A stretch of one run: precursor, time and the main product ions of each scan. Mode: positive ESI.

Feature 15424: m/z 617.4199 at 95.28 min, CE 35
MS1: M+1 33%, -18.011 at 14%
191.1434 4
221.1776 9
250.2439 8
268.7138 7
298.9901 6
324.7004 4
337.3323 5
355.1931 4
356.1099 4
375.9105 6
378.2978 11
378.9514 4
389.4331 5
392.2315 7
432.4887 9
446.2103 4
466.3866 4
469.0811 7
481.0608 4
524.5228 5
525.5723 4
542.2296 4
547.9967 4
557.3913 6
560.5000 14
582.2463 12
600.3795 100
601.6188 4

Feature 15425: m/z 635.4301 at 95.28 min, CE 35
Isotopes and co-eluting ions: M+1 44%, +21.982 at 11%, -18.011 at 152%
237.1902 7
263.1460 10
276.0408 11
279.2545 9
361.1064 31
368.1663 6
388.3679 11
405.7365 11
425.3417 17
453.3447 19
460.6961 9
482.1965 7
490.4091 8
530.0129 16
531.2788 6
535.3474 15
546.2836 11
548.2632 13
551.2555 9
572.2744 10
575.7269 11
576.6972 10
587.5438 21
588.7863 15
594.0327 9
601.2432 15
618.4338 29
619.2020 100

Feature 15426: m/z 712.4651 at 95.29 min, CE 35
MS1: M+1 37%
269.2262 7
307.2734 8
409.2969 6
483.4979 4
501.3950 100
519.4492 3
599.4872 3
600.5370 3
645.3074 6

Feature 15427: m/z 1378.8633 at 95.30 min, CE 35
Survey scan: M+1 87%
482.3287 37
912.3700 100
978.2053 37
1024.1633 74
1218.2112 54
1302.4539 57
1304.9664 35

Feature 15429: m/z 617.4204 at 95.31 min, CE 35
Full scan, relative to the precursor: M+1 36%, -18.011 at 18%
203.1679 4
247.2960 5
289.0437 5
297.1248 11
303.2921 4
313.1957 4
330.1461 4
347.2281 4
364.0479 6
377.4413 8
378.2263 4
431.3956 13
446.0587 6
471.1292 4
474.4717 4
486.4520 4
505.2627 5
506.1266 6
520.1619 4
556.6580 6
560.3257 18
564.3871 14
576.7877 9
582.4879 8
583.1617 4
588.5479 5
600.4520 100
601.2932 4

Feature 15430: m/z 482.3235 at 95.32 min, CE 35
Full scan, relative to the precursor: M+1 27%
157.0736 2
202.9055 3
233.1434 4
312.3392 2
327.3929 2
338.2903 4
341.3439 59
367.2026 6
380.3631 4
384.3034 4
394.6734 4
399.4250 2
408.1688 4
421.2153 15
422.4713 6
433.4484 3
435.3481 3
464.3378 100
465.4638 3

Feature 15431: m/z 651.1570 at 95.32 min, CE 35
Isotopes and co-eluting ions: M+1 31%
271.1297 100
403.2798 3
433.0128 5
475.0393 4
519.0566 58
564.9605 9
632.7323 2

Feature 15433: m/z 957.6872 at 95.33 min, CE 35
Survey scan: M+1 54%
315.1120 5
367.0829 6
453.4506 7
499.3582 17
501.4835 18
513.4702 7
525.4779 15
543.1390 7
549.5347 5
553.6976 5
569.3449 11
577.8176 4
579.8112 5
591.2463 11
609.3056 7
627.4692 5
709.8801 6
749.6304 6
753.6595 5
794.2767 11
813.2659 6
814.4081 5
899.7010 5
903.7946 9
910.8930 5
921.1927 10
921.8428 20
939.5485 100

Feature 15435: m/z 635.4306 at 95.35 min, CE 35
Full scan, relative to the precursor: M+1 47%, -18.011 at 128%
195.0067 2
296.9007 5
299.9475 4
305.1129 4
308.9240 4
317.3604 2
335.2316 3
336.2065 4
357.1714 3
359.6644 2
375.0585 3
403.0303 2
427.4315 4
443.4087 3
445.2982 4
473.3183 4
475.5705 5
481.4534 4
511.5928 3
517.3878 5
575.4786 12
581.3377 8
589.1043 10
599.4713 3
600.2689 4
617.5053 23
618.2968 100

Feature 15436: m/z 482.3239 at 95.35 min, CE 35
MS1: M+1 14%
202.2042 3
283.0452 2
297.9586 2
309.0117 3
341.3307 81
380.1788 2
420.9626 8
464.1467 100
465.2466 6
472.7779 4

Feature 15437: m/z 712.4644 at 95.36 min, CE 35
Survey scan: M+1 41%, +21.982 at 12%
269.1809 10
307.2871 14
391.2396 2
409.4133 2
483.5155 5
501.4366 100
519.5029 4
599.8865 5
600.8099 3
645.4671 2
694.5886 3

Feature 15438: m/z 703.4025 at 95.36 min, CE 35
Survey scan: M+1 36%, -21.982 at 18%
269.2483 2
307.3168 3
453.2498 19
454.2404 26
455.2590 8
491.2897 46
492.3432 100
493.3564 30
501.3312 4
502.3484 2
686.4606 14
687.4861 15

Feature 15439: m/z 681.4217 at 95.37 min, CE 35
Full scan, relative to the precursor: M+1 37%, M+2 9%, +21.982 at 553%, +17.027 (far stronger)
223.2845 16
251.2404 9
257.1768 11
287.0676 11
301.1066 91
302.1349 100
313.2134 12
361.1543 14
373.4581 13
406.9832 14
424.0939 24
464.0884 28
481.1827 10
509.7076 13
549.1223 24
550.0980 63
551.5684 14
573.6907 9
588.8863 15
592.1614 15
607.2417 10
623.4013 27
624.5435 13
633.1295 14
636.5992 14
650.5712 10
664.2388 67
664.9394 24

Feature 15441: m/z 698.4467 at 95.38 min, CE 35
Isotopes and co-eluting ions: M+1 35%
307.2464 4
409.2798 3
483.4713 6
501.3445 89
609.3785 3
627.4550 4
645.3317 100
662.8431 12
663.4746 21
680.3822 3

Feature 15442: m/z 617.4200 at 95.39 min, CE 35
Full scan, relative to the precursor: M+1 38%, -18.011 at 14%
195.1704 4
207.1996 5
221.1671 13
225.1188 7
243.1614 3
246.8847 4
261.2369 5
263.1935 4
265.2792 4
285.1871 5
287.2501 5
299.0568 5
353.3547 4
355.2424 6
364.4064 6
377.4464 5
389.4576 3
391.2471 5
431.3051 35
443.5439 5
445.7461 4
447.3999 6
504.9020 4
525.4116 7
541.4056 6
559.4093 7
581.5276 16
599.4780 100

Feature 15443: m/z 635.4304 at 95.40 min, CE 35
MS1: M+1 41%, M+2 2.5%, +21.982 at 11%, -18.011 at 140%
202.2087 5
209.2463 7
281.1860 9
292.1808 7
301.3076 6
335.1630 7
336.0910 12
338.9376 9
359.2656 5
368.3670 5
377.2327 11
379.0484 5
405.2603 5
459.1219 5
461.4117 5
465.3566 6
480.2242 5
493.6885 6
527.2623 6
529.8915 5
535.0809 7
561.2723 14
571.4354 5
575.3944 6
599.2720 19
604.4904 9
617.4543 38
618.2870 100

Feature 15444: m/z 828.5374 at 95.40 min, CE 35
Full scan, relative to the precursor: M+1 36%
375.1926 4
383.9788 4
453.2098 8
462.1339 3
501.3687 11
502.3657 10
515.9879 5
519.2819 5
520.3104 4
537.4019 9
548.3901 40
550.4727 7
560.5302 4
577.1587 6
613.1081 21
642.4765 12
645.2205 12
649.6904 7
666.4161 38
712.4761 4
716.7055 4
729.2767 10
738.5209 6
764.3796 6
768.5172 5
795.9515 25
796.5560 100
810.4067 20

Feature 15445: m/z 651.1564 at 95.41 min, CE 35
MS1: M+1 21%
271.0438 100
433.0862 4
475.2313 4
519.1242 61
565.1165 6

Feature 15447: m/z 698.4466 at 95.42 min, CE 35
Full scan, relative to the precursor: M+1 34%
307.2029 4
409.3488 3
483.3701 7
501.3664 90
502.2874 2
519.4395 2
609.4332 2
627.3456 2
645.3558 100
646.3659 3
663.2127 36
680.2764 4

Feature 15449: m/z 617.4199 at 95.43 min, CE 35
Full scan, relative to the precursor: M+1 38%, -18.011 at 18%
181.1760 6
221.0226 6
235.1773 4
247.2045 4
261.2184 4
263.2083 4
273.2405 4
287.2289 6
290.8901 4
311.3575 7
313.2807 4
355.3188 7
365.2916 6
373.3474 3
377.3166 8
427.1992 4
431.4012 21
465.4337 4
499.2899 4
525.3729 7
543.5017 5
556.8177 5
559.4003 21
563.3352 6
571.4340 4
575.3882 4
581.5034 15
599.3818 100

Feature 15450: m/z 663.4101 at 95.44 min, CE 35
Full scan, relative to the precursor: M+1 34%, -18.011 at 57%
194.0561 4
215.0584 4
271.2384 6
291.2989 6
303.2947 9
395.8931 5
409.3806 4
425.4480 6
477.4578 5
490.6521 7
502.3622 10
503.4590 21
519.4987 4
521.3494 23
533.5543 5
537.2950 5
562.3493 8
590.9399 9
599.5182 23
601.5847 8
607.3362 6
611.4717 10
629.1191 21
629.7687 8
633.7243 4
645.5235 4
646.1542 8
647.3212 100

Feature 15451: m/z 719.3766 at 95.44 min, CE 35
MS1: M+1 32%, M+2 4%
370.4571 3
469.2015 8
470.2247 6
471.2408 12
491.3759 24
501.4393 3
507.1721 9
508.2585 18
509.3277 5
546.1933 3
548.7219 3
621.6595 4
677.5392 2
691.3438 3
703.4518 100

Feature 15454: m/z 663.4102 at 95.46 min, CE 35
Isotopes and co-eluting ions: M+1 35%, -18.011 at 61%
229.0634 7
235.0531 16
309.2482 7
313.2204 14
323.3083 13
395.0978 8
419.2252 17
437.2513 7
453.3043 20
483.2819 7
489.2296 9
493.5674 7
501.4042 8
502.3000 12
503.4185 29
504.6080 9
517.1880 8
521.5482 15
561.4217 10
580.4135 6
598.7507 11
605.1794 12
609.2326 6
611.3813 13
628.4337 8
629.4175 14
633.4427 10
647.4375 100

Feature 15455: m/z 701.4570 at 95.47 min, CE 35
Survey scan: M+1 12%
302.1753 18
317.1654 14
432.3018 14
436.6681 17
469.1913 44
470.4807 33
482.0963 16
486.9814 40
489.3713 26
497.4572 21
501.2116 18
503.2646 24
504.5258 22
509.5165 23
521.4874 15
523.6993 19
526.5657 36
529.3085 29
585.1242 37
602.6512 16
628.0273 100
639.1750 28
641.1124 31
643.4274 18
648.3724 51
657.6539 17
665.9556 32
683.3442 67

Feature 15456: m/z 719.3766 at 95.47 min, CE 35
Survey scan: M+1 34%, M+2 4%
371.0948 3
453.2269 3
470.3311 4
471.2827 10
491.2877 23
507.1994 5
508.1959 15
509.2784 11
549.6547 2
561.1904 2
703.4429 100
704.1449 5

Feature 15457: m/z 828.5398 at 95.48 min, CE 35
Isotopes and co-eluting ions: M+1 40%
305.2455 6
345.3575 5
371.1990 4
396.1906 6
411.0029 3
414.3501 8
418.9618 9
501.2950 31
502.3434 9
514.5134 5
535.5146 15
537.5062 6
547.2332 5
555.9691 7
585.4039 6
600.3229 7
608.3828 4
626.3057 5
634.3512 5
648.3252 10
666.3019 43
696.7473 4
755.2815 7
757.3364 4
768.4011 4
796.3485 100
809.6447 10
810.3499 22

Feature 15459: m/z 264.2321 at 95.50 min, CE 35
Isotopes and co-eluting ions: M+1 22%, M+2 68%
94.9762 4
109.0884 7
121.0930 2
123.0175 24
135.0538 7
149.1518 21
205.0335 100
246.1068 7
249.1295 5

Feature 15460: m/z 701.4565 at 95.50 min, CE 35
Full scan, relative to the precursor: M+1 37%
210.0316 22
220.8212 23
372.1497 35
402.2130 64
409.3737 24
413.2153 20
427.7972 55
446.1597 22
463.3137 30
469.4026 36
471.3287 42
488.3463 23
489.4716 40
502.4885 26
535.3901 34
538.2043 27
553.0543 47
557.5160 75
567.3262 45
585.2430 22
594.8679 28
604.3417 27
611.6369 26
641.1103 28
643.6972 63
655.3931 30
683.2420 100
683.9210 42

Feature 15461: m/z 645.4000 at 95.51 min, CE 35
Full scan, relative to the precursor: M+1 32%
195.2469 10
219.2683 8
225.1376 9
268.9188 10
295.2573 10
323.3577 8
325.2983 9
341.1798 15
342.3511 15
343.3873 8
358.8448 10
360.2733 12
362.3619 9
395.8382 15
416.3524 14
417.2740 33
433.3247 12
434.4059 18
435.3011 40
518.2048 9
535.4279 9
573.3630 9
591.3997 24
593.5920 19
599.3236 11
611.4223 31
627.6807 9
629.3849 100

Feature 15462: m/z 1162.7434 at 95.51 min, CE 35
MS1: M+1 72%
855.9456 100
926.4449 100
992.5066 79

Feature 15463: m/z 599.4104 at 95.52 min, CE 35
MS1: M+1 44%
195.0816 18
196.9856 12
209.1523 13
221.1244 49
223.2346 19
249.3075 15
262.9900 10
301.2862 16
317.1071 16
319.3087 13
355.2701 18
359.3817 22
361.3112 12
365.3907 22
377.2685 16
387.2595 16
391.3129 36
419.3715 13
425.3707 11
431.2294 19
441.2671 13
525.6835 11
539.3726 12
541.4066 27
543.5610 19
563.3898 15
581.2747 100
582.2612 13

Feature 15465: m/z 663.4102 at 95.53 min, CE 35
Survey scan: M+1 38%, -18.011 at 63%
233.2304 5
267.1677 13
269.0800 10
307.2900 5
309.2971 5
323.3000 5
337.3067 4
341.1802 6
359.1537 4
395.1633 6
409.3387 4
411.2283 6
413.2385 9
415.0978 6
433.3499 10
451.1317 4
483.3558 7
499.4341 4
501.4556 49
517.3906 5
519.4296 15
529.4048 5
551.3425 4
589.3425 4
607.2792 8
609.3699 11
627.4620 39
645.4123 100

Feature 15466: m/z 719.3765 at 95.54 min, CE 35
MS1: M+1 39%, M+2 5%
293.2502 5
302.2568 4
348.2522 3
359.1031 4
423.0151 3
424.9881 6
461.3018 5
469.1978 33
505.4407 4
507.3375 100
508.4380 3
521.4219 5
551.5974 3
567.1337 3
575.4529 8
583.6033 9
584.5440 13
589.3229 3
615.0784 8
633.3721 7
645.4504 5
651.3893 3
661.3054 4
673.5290 9
675.4334 4
687.0445 4
700.5992 25
701.5825 9

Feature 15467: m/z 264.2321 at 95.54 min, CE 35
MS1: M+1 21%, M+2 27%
95.1210 3
109.0296 7
123.0989 16
135.0393 4
149.0886 18
205.1044 100

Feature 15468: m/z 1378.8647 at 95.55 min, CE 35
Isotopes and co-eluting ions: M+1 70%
1094.4028 49
1146.2688 34
1302.8516 100
1318.6606 44
1360.6648 98

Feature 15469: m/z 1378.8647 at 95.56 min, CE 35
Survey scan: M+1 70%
461.2316 28
630.4784 50
725.2203 87
860.3127 28
1176.0649 31
1320.0283 28
1346.1021 100

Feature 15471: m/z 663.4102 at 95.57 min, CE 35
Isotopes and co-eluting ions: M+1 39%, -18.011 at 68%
215.2144 7
243.1114 4
267.1287 12
269.1167 4
287.1440 4
307.2009 10
323.2996 3
341.3776 6
395.1804 8
411.1516 3
413.3894 8
415.3311 8
433.2012 8
445.3895 7
475.5618 5
501.3752 44
517.4962 6
519.4373 8
535.6364 3
543.4520 6
551.2949 4
585.3726 5
589.3013 4
597.5580 3
607.0884 5
609.4256 11
627.3154 20
645.3850 100

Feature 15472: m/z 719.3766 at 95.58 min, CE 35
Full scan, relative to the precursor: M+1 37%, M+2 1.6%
208.9642 5
264.8691 7
343.4207 4
451.5538 4
469.0707 39
484.5524 5
489.3347 12
491.2966 8
506.6762 6
507.2810 100
529.2567 6
531.4224 7
537.6262 5
539.2051 4
563.1679 7
579.2790 7
583.4699 4
584.2169 9
584.8478 5
587.8978 6
633.7250 5
659.7233 7
661.4426 9
664.9094 5
682.8588 8
700.5683 50
701.3421 21
709.6445 5

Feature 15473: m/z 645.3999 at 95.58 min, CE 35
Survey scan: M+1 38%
209.1186 7
249.1699 9
267.2568 10
269.2343 23
285.1572 7
287.2750 8
305.2830 8
307.2567 12
323.2861 19
325.3116 7
339.2552 12
341.2132 30
357.3038 8
359.3004 18
377.0661 8
395.2554 19
397.3364 11
415.3248 32
417.3211 8
433.2510 46
501.4227 12
517.3882 8
529.3836 8
571.2824 13
585.5576 7
591.4259 14
609.4308 59
627.3165 100

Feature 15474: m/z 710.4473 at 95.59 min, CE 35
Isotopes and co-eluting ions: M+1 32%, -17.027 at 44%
287.2418 22
300.2026 31
323.2541 21
375.1688 33
405.3098 23
431.1213 28
432.3566 34
454.8321 18
469.0188 100
487.1510 15
491.3271 24
510.3984 22
520.5839 33
531.6127 19
539.1461 21
545.9891 19
559.3182 18
569.4056 57
575.3934 30
578.4045 19
587.5317 15
608.5800 27
646.3375 33
650.3561 33
661.6923 31
674.9299 17
691.7068 26
692.4219 29

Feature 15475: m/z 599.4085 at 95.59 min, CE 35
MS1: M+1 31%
221.0584 32
233.2372 7
234.9947 8
237.0558 6
251.1488 18
265.1513 6
289.2212 10
299.2339 7
301.1603 7
315.1409 6
365.0004 12
375.2386 6
377.3414 12
379.3575 7
391.2863 18
409.2612 7
419.3553 7
427.3448 6
429.3919 10
431.4630 12
507.4470 15
511.4964 8
515.4068 19
525.4609 9
541.2385 17
543.3152 14
563.3554 23
581.4617 100

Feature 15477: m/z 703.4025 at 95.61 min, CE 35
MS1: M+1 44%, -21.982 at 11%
453.3948 26
491.2662 100

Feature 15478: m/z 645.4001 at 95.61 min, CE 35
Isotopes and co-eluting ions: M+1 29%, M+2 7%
229.1229 7
249.0763 7
267.1419 10
269.2354 22
273.3330 10
281.2069 7
285.1707 7
289.1682 7
305.3154 12
307.2256 12
313.3489 6
321.2514 10
323.3350 16
339.3617 7
341.2457 31
359.2299 30
361.2859 8
395.2242 23
397.3954 10
415.2661 28
433.2996 43
501.4673 11
555.2939 6
567.4792 7
571.3597 11
591.2158 17
609.3519 57
627.3517 100

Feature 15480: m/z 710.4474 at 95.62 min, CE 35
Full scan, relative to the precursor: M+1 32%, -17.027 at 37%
269.1336 35
284.0647 23
321.1415 27
371.4188 50
377.3697 23
382.0460 34
419.3427 33
442.0892 72
469.2384 62
503.5045 24
531.0203 19
555.1644 30
569.5462 100
573.4570 25
576.2927 20
580.5237 42
597.5698 44
628.8996 32
629.6401 28
650.1089 39
660.7813 34
664.3566 39
665.3113 50
667.4099 30
674.5881 40
675.4824 48
691.4697 30
693.0706 36

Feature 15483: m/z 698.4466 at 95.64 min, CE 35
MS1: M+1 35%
307.3346 3
409.3028 3
483.3562 6
501.3694 100
519.3449 3
645.3491 40
662.8238 6
663.4387 9

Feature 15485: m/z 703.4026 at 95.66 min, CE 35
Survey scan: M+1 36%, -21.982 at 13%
453.2232 26
491.3198 100
492.2437 2

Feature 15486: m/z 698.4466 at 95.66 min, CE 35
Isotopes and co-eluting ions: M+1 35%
236.2138 10
262.2733 9
283.2358 13
308.9675 11
315.3572 16
382.0898 9
446.4529 17
451.0602 9
452.8949 6
461.2556 8
468.9924 8
478.3492 13
487.2302 14
501.4650 13
502.4543 30
503.4357 76
521.6149 9
559.6157 9
575.6739 7
616.6417 6
623.2737 6
624.5706 13
645.2127 20
647.1833 100
663.7399 5
665.2621 32
671.4966 13
682.5938 36

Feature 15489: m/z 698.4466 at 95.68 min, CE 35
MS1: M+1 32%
307.2914 4
409.4261 3
483.3928 8
501.3913 100
627.3808 3
645.3090 40
663.1135 16

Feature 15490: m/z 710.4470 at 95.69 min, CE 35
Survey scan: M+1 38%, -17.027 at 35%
226.2559 3
253.1542 6
275.1006 4
341.1562 4
343.0678 4
369.3875 6
379.2363 3
410.3150 3
475.3134 4
511.3583 3
519.3863 4
521.1156 3
528.1340 3
529.3677 4
537.0822 3
557.5988 4
563.3184 5
581.3435 3
598.8265 4
599.5840 100
637.4129 9
643.3260 4
650.6666 5
651.5856 9
675.4917 4
679.2433 5
693.2203 18
694.2001 5

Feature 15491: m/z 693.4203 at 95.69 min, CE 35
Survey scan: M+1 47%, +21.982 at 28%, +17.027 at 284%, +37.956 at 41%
309.1859 13
349.0782 32
393.4189 19
405.2464 41
413.3976 21
425.5126 31
451.3389 14
462.3550 24
470.7779 24
471.5351 22
513.6949 17
517.4402 19
534.6839 23
543.9130 30
561.2861 27
566.1666 25
572.5423 20
573.2303 23
587.5547 35
589.4129 24
594.1971 25
631.4826 16
633.2069 100
634.3414 18
635.2498 13
648.7914 19
674.7444 64
675.5375 96

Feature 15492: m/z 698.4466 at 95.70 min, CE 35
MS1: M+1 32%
299.3090 5
311.3355 9
314.7777 17
351.0078 8
357.1708 17
411.2975 11
426.3492 5
432.3151 6
434.4435 9
487.0075 7
501.2910 35
502.7891 52
503.5897 46
507.3904 12
546.3699 6
558.5634 6
559.8249 11
596.8765 9
618.8254 14
627.2941 6
640.5792 10
642.4968 13
646.7944 26
647.5040 100
654.7079 18
663.6548 7
665.1360 39
682.3301 62

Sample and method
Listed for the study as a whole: Petroselinum crispum, blank sample
MS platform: LTQ-FT (Thermo Fisher Scientific)
Sample: cultivar: Paramount; organism: Petroselinum crispum; treatment: greenhouse grown, 34S labeled; tissue: shoot
Project: LC-MS analysis of parsley
Accession: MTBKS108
